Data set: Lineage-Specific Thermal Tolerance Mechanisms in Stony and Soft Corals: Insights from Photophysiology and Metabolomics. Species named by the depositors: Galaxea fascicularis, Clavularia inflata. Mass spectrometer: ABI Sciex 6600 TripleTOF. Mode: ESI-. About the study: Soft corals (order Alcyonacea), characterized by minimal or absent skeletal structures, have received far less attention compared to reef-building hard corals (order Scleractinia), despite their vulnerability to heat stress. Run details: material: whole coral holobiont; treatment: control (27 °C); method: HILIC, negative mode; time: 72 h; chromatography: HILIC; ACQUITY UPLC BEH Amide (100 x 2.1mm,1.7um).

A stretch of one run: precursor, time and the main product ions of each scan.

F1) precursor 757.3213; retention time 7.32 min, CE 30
757.3909[400]; 757.3304[1000]; 757.3107[350]

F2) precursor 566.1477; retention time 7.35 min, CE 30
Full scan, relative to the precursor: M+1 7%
566.1506[89]; 61.9888[1000]

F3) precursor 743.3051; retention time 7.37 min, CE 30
743.3109[1000]; 141.0235[19]

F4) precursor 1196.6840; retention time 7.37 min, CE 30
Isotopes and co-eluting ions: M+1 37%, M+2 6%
1196.6888[1000]; 1196.6061[349]

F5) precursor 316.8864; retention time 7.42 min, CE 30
298.9595[444]; 298.8540[127]; 280.8848[307]; 254.9094[59]; 220.8988[245]; 216.9989[108]; 216.9524[54]; 194.9214[154]; 194.9036[896]; 176.8960[463]; 174.9362[97]; 117.0000[119]; 116.9295[1000]; 115.0253[157]; 61.9896[260]; 59.0232[113]; 59.0119[85]

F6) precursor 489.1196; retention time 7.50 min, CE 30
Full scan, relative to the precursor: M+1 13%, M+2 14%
471.1961[70]; 452.9278[103]; 452.8383[103]; 426.8387[266]; 362.9384[92]; 362.8950[261]; 362.8478[84]; 360.0688[153]; 324.9170[203]; 318.9084[144]; 273.0488[881]; 255.0332[77]; 249.0698[102]; 249.0532[124]; 241.0772[1000]; 229.0532[73]; 229.0292[195]; 221.0533[263]; 215.0601[94]; 203.0497[278]; 195.0709[958]; 185.0375[88]; 171.0774[276]; 169.0634[707]; 151.0517[74]; 141.0184[96]; 128.0329[492]; 59.0164[182]

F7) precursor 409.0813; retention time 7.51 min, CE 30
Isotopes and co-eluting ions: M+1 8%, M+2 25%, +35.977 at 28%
364.8926[65]; 364.8363[65]; 346.8870[189]; 264.9244[330]; 256.0915[271]; 249.0549[320]; 248.9746[107]; 244.9994[159]; 215.0642[198]; 197.0509[142]; 186.0343[46]; 171.0769[426]; 169.0583[88]; 153.0652[209]; 141.0218[80]; 141.0101[161]; 128.0356[1000]; 127.0481[129]; 120.0155[111]; 115.0287[145]; 86.0216[188]; 61.9868[266]; 59.0149[517]

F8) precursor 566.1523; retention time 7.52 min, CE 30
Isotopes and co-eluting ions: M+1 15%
566.1572[107]; 61.9886[1000]

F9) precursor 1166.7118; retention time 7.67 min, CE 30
1162.5522[190]; 1162.4811[791]; 1162.2472[1000]; 1161.9875[333]

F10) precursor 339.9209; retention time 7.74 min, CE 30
248.9768[1000]

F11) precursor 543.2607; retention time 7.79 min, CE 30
543.2669[1000]; 526.2281[143]; 525.2588[62]; 513.3199[85]; 513.2997[24]; 509.2206[17]; 509.2005[92]; 397.1905[55]; 269.1351[25]; 266.1330[13]; 256.0942[25]; 252.1098[6]; 210.0874[28]; 145.0581[9]; 141.0124[32]; 61.9865[6]; 59.0160[34]

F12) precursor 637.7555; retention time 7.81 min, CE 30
637.7524[868]; 636.2134[96]; 628.7440[48]; 622.7344[286]; 614.2192[142]; 614.1974[95]; 542.7181[44]; 533.7266[309]; 533.7075[684]; 533.6874[226]; 524.7219[191]; 522.7894[131]; 519.1876[218]; 518.6989[1000]; 509.7038[237]; 504.2146[86]; 503.6908[482]; 503.6759[86]; 423.1884[118]; 255.1435[61]; 189.0672[521]; 141.0168[45]; 59.0170[136]

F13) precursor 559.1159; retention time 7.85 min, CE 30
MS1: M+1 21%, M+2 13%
559.1153[1000]; 541.1283[36]; 541.0964[48]; 515.1286[18]; 497.1968[14]; 430.0851[69]; 390.0789[10]; 386.0898[9]; 279.0681[12]; 279.0417[5]; 265.1427[13]

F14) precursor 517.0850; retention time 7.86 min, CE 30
499.1818[126]; 499.1539[948]; 265.1472[682]; 259.0734[152]; 241.0684[556]; 240.0823[88]; 240.0663[307]; 239.0677[568]; 130.0404[129]; 129.0346[343]; 128.0347[1000]

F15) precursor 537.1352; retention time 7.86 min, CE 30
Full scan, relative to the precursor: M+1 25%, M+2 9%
537.1317[1000]; 535.4493[32]; 519.1317[169]; 475.1410[21]; 408.0957[118]; 390.0820[57]; 346.0920[23]; 279.0586[410]; 128.0363[57]

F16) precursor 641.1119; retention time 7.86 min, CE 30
641.1154[382]; 581.1094[61]; 581.0851[1000]; 581.0525[182]; 559.1035[654]; 430.0652[208]

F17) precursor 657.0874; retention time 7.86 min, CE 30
657.0809[867]; 597.0991[165]; 597.0613[331]; 559.1154[1000]; 559.0999[560]; 537.1181[314]

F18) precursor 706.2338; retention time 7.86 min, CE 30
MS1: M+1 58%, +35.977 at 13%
559.1091[898]; 545.1762[665]; 443.1586[600]; 443.1365[1000]; 383.1162[744]

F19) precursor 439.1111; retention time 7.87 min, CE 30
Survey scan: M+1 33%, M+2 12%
265.1480[1000]

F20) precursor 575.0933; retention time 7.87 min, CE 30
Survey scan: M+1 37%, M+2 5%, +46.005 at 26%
575.0865[1000]; 557.1018[36]; 446.0762[33]; 446.0480[65]

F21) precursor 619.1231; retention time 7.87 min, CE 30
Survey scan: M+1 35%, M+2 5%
619.1318[813]; 601.1453[94]; 559.1605[273]; 559.1195[1000]; 559.0920[91]

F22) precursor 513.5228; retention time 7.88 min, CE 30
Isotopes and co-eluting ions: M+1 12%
339.1988[1000]

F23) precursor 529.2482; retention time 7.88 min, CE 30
529.2549[1000]; 414.2179[171]

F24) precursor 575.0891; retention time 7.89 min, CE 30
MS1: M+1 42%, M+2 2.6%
575.0837[1000]; 422.8909[38]; 279.0660[31]

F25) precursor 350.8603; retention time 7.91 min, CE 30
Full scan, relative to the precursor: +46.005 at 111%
188.9415[424]; 116.9278[1000]; 59.0130[237]

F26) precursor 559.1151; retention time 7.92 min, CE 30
559.1153[1000]; 541.1194[76]; 541.0941[17]; 541.0601[7]; 515.1091[17]; 430.1013[9]; 430.0804[80]; 412.0643[21]; 301.0293[55]; 279.0450[7]; 265.1596[7]; 141.0217[16]

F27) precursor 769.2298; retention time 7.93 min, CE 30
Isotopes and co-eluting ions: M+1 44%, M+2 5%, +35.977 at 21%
769.2378[1000]; 684.9349[41]; 676.2531[61]; 587.1873[200]; 545.1775[37]; 503.1862[53]; 503.1552[123]; 61.9913[84]

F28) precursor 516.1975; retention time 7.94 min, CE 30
498.1525[434]; 480.1394[63]; 240.0697[621]; 239.0663[649]; 129.0380[313]; 128.0347[1000]

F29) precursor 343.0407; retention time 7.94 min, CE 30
280.9153[857]; 260.8574[413]; 245.1246[200]; 244.9105[400]; 244.7227[1000]; 242.8564[797]; 241.0693[794]; 240.8546[595]; 239.9888[198]; 238.8943[988]; 59.0131[442]

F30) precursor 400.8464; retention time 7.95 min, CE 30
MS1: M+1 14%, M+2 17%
340.8272[1000]; 260.8630[62]

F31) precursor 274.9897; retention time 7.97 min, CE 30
256.8669[171]; 238.9758[220]; 232.9306[54]; 230.9378[541]; 214.9743[209]; 214.9264[209]; 196.9973[150]; 196.9646[399]; 178.9874[523]; 174.9391[141]; 170.9282[186]; 160.8975[271]; 159.8969[90]; 159.0054[314]; 158.9658[135]; 127.0063[120]; 118.9284[155]; 116.9297[1000]; 99.9273[107]; 98.9987[142]; 59.0142[232]

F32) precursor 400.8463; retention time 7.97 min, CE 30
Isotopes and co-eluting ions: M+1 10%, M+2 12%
340.8264[1000]; 260.8618[99]

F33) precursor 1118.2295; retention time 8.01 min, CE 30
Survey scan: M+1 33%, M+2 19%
1118.2369[1000]; 1000.6982[153]; 812.6274[55]

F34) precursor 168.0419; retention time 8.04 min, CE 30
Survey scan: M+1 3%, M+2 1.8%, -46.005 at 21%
153.0055[71]; 149.9732[501]; 131.9667[264]; 125.0176[257]; 121.9411[1000]; 120.9455[450]; 85.0271[106]; 79.0201[204]; 78.9586[428]; 78.9206[358]; 72.0105[195]; 42.0007[112]

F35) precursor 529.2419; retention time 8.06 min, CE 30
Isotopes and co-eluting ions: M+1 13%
529.2411[1000]; 512.2218[124]; 511.2557[88]; 494.2715[32]; 494.2402[32]; 492.8997[54]; 471.8078[32]; 414.2289[20]; 414.2072[27]; 402.8891[39]; 394.9029[29]; 383.1811[155]; 356.1207[63]; 324.9757[18]; 300.1756[17]; 286.1750[23]; 286.1586[129]; 269.1302[32]; 255.1552[31]; 242.0811[53]; 241.0895[79]; 225.0490[20]; 167.0455[44]; 141.0159[57]; 128.0341[38]; 113.0321[15]; 96.0066[33]; 59.0157[32]

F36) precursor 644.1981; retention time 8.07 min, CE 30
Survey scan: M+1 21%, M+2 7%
644.2039[1000]; 626.1915[91]; 608.1964[6]; 515.1629[13]; 128.0361[34]

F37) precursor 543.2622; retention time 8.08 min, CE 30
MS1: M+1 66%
498.8299[198]; 428.2295[1000]; 388.8700[699]; 300.1837[921]; 283.1554[149]; 265.1586[289]; 265.1369[433]

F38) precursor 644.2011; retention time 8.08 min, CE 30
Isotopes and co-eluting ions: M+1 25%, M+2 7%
644.2023[1000]; 626.1909[71]; 515.1561[12]; 386.1158[6]; 128.0355[22]

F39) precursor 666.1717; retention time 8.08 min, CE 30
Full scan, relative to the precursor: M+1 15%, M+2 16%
666.1780[1000]; 648.1785[89]; 648.1495[40]; 644.2061[16]; 630.1592[9]; 573.4530[15]; 537.1412[27]; 537.1180[14]; 408.1094[5]; 408.0931[15]; 279.0597[29]

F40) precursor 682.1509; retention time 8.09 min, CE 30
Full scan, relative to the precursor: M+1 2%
682.1549[1000]; 664.1531[59]; 664.1162[59]; 553.1232[25]; 535.0878[110]; 482.2497[12]; 424.0902[11]; 424.0642[54]

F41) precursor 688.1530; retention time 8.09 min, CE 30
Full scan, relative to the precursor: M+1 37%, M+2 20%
688.1512[1000]; 670.1954[8]; 670.1520[123]; 628.2418[23]; 594.9738[37]

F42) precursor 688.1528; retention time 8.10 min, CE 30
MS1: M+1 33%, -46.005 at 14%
688.1572[1000]; 670.1337[25]; 569.2407[23]

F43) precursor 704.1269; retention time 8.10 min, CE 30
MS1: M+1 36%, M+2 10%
704.1204[1000]; 686.1393[276]; 575.0980[126]; 59.0211[27]

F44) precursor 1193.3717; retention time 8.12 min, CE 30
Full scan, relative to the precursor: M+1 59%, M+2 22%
1133.3633[1000]

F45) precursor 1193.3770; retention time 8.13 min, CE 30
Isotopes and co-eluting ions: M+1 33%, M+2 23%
1133.4540[42]; 1133.3574[1000]

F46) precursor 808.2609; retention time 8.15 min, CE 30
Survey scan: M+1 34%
790.2272[46]; 748.2568[1000]; 746.2836[65]; 715.2772[64]; 706.2411[101]; 508.1662[107]; 454.1693[51]; 382.1298[58]; 364.1310[75]; 323.0937[54]; 304.1107[61]; 304.0977[121]; 262.0946[240]; 220.0862[52]

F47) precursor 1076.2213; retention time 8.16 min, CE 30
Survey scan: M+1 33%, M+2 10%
1076.2240[1000]; 996.2828[13]; 996.2271[6]

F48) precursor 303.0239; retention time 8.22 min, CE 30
240.8895[933]; 176.9545[400]; 161.0167[762]; 161.0060[762]; 158.9586[252]; 125.0229[672]; 116.9286[650]; 61.9881[158]; 59.0152[1000]

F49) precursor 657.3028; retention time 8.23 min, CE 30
594.8413[865]; 141.0173[1000]; 59.0128[749]

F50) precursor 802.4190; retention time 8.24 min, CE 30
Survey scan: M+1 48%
802.4174[1000]; 799.8430[9]

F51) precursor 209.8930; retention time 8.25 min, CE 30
78.9593[1000]
